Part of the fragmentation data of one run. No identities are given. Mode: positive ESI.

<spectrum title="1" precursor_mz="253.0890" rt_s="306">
<mz>253.0923 195.0367 152.9883 134.9789 116.9681 114.9530 88.9379 59.0634</mz>
<intensity>101 999 35 63 693 28 22 400</intensity>
</spectrum>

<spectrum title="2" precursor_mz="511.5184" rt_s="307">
<mz>494.4464 476.4790 453.4122 451.3694 408.4121 217.0217 195.0319 59.0623</mz>
<intensity>999 245 159 239 340 55 52 699</intensity>
</spectrum>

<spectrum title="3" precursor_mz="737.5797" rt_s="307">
<mz>737.5698 706.5052 679.5831 679.5452 679.5340 679.5081 678.5165 543.5045 195.0381 185.0762 184.0721</mz>
<intensity>999 47 15 15 35 31 15 21 56 28 444</intensity>
</spectrum>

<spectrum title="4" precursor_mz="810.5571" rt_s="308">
<mz>792.5977 792.5704 768.4720 752.5224 750.4752 697.5301 695.5195 669.5468 669.5104 625.5082 624.5039 623.5047 550.4868 184.0734</mz>
<intensity>45 56 55 590 87 95 84 211 103 999 244 163 91 225</intensity>
</spectrum>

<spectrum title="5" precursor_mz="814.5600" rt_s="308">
<mz>814.5514 797.5507 796.5446 780.5196 755.4272 700.5655 682.5676 682.5436 520.5123 502.4969 363.2895 339.2852 337.2669 184.0724</mz>
<intensity>999 49 91 210 55 138 143 80 90 50 89 37 37 186</intensity>
</spectrum>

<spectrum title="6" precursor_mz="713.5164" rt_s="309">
<mz>654.4325 530.4315 519.4884 503.2831 446.4045 184.0721</mz>
<intensity>56 21 999 57 37 55</intensity>
</spectrum>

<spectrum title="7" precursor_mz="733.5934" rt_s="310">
<mz>733.5886 675.5435 184.0733</mz>
<intensity>128 999 382</intensity>
</spectrum>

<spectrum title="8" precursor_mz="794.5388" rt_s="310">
<mz>794.5499 777.5233 777.4963 776.5021 736.5339 734.2722 627.4418 621.4891 609.4841 599.5101 383.2469 311.2549 185.0762 184.0729</mz>
<intensity>999 18 15 28 10 11 10 429 63 27 23 25 20 117</intensity>
</spectrum>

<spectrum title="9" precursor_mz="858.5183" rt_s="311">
<mz>841.5540 840.5652 800.6024 800.5781 799.4790 798.4811 798.4424 798.4178 755.4371 694.1824 673.5199 453.1822 387.2897 184.0729</mz>
<intensity>36 50 23 181 59 75 47 23 27 26 999 69 57 91</intensity>
</spectrum>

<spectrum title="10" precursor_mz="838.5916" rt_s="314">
<mz>821.5320 820.5504 804.5534 803.5216 780.5436 779.5413 649.5184 385.2732 339.2894 337.2738 184.0729</mz>
<intensity>337 81 35 89 146 20 39 754 999 26 128</intensity>
</spectrum>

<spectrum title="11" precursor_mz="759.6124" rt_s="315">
<mz>759.6087 701.5573 184.0735</mz>
<intensity>124 999 312</intensity>
</spectrum>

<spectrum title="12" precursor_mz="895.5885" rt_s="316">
<mz>895.5859 701.5582 184.0731</mz>
<intensity>156 999 202</intensity>
</spectrum>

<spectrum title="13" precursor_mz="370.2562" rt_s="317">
<mz>370.2587 361.2531 294.2010 262.2542 252.1498 240.0337 222.0225 180.9579 162.9472 154.9369 136.9288 118.9225 104.1082 86.0991</mz>
<intensity>999 287 26 189 30 41 40 92 347 19 47 85 33 28</intensity>
</spectrum>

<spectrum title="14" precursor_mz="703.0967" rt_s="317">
<mz>684.5507 185.0766 184.0737 125.0004 86.0982</mz>
<intensity>35 195 999 49 22</intensity>
</spectrum>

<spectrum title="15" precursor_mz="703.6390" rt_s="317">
<mz>701.3105 685.5465 186.0775 185.0768 184.0735 125.0000</mz>
<intensity>33 57 166 375 999 31</intensity>
</spectrum>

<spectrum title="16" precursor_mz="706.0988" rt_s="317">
<mz>703.5695 359.0652 188.0753 187.0766 186.1015 186.0771 185.0761 184.0732 127.0014 125.0038 87.0998 86.1056</mz>
<intensity>100 20 22 119 29 429 486 999 27 76 40 25</intensity>
</spectrum>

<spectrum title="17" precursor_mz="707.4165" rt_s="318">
<mz>648.5107 648.4883 524.5052 524.4855 185.0791 184.0685</mz>
<intensity>41 999 326 55 66 338</intensity>
</spectrum>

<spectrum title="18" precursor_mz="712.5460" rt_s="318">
<mz>712.5407 701.5591 682.9995 664.4697 540.4760 523.4742 518.4808 500.4840 184.0735</mz>
<intensity>192 999 26 334 217 68 28 21 330</intensity>
</spectrum>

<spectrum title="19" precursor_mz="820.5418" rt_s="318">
<mz>820.5444 803.5466 803.5124 762.5823 762.5433 761.4864 723.5357 647.5063 635.5098 625.5204 623.5024 385.2661 184.0739</mz>
<intensity>999 11 18 9 43 20 24 414 12 20 150 19 88</intensity>
</spectrum>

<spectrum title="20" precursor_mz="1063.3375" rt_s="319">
<mz>1063.3247 724.5457 723.5401 702.5641 701.5613 665.4820 664.4696 541.4747 540.4940 540.4685 184.0743</mz>
<intensity>346 252 739 432 999 89 175 26 21 24 198</intensity>
</spectrum>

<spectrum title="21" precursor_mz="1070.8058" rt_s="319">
<mz>1070.8055 1012.6387 828.5563 812.0786 739.5264 720.5314 623.4979 206.0535</mz>
<intensity>999 36 508 14 46 105 69 22</intensity>
</spectrum>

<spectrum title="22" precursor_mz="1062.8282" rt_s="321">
<mz>1062.8154 1045.6720 1004.6718 1004.5935 868.5865 724.5473 723.5411 701.5579 664.4662 540.4728 184.0721</mz>
<intensity>349 24 21 33 149 20 903 999 171 61 176</intensity>
</spectrum>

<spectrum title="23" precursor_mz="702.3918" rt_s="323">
<mz>684.5514 185.0764 184.0738 125.0003</mz>
<intensity>29 148 999 36</intensity>
</spectrum>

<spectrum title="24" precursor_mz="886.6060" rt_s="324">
<mz>886.6015 828.5527 184.0732</mz>
<intensity>187 999 104</intensity>
</spectrum>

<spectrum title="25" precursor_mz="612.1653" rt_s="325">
<mz>612.1608 595.1334 415.0426 373.0812 371.1047 355.0711 299.0585 297.0844 281.0512 266.9960 225.0428 223.0634 209.0070 207.0323</mz>
<intensity>733 268 26 106 45 999 241 608 975 84 65 306 27 138</intensity>
</spectrum>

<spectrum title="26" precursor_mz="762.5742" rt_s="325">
<mz>704.5221 701.5582 621.5024 577.5101 576.5069 575.5032 184.0736</mz>
<intensity>999 22 133 553 121 77 652</intensity>
</spectrum>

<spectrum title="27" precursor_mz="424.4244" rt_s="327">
<mz>424.4263 364.2531 355.2451 250.2546 239.1469 162.9495 162.9414 149.0238 133.0886 123.1205 59.0634</mz>
<intensity>284 999 312 29 279 70 70 259 42 61 848</intensity>
</spectrum>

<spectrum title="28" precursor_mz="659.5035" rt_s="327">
<mz>659.5129 641.5096 641.4915 518.4928 516.8353 500.5022 500.4809 280.2629 262.2685 262.2527 195.0336</mz>
<intensity>618 47 220 999 53 91 420 78 23 122 26</intensity>
</spectrum>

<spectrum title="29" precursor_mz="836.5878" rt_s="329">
<mz>778.5372 651.5253 650.5192 649.5184 184.0732</mz>
<intensity>999 222 46 24 140</intensity>
</spectrum>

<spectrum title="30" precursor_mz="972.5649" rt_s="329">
<mz>972.5717 778.5397 649.5176 184.0734</mz>
<intensity>293 999 22 109</intensity>
</spectrum>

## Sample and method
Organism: Mus musculus
This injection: health: diabetic; genotype: db/db diabetic; material: Kidney; method: positive ion mode
Dataset: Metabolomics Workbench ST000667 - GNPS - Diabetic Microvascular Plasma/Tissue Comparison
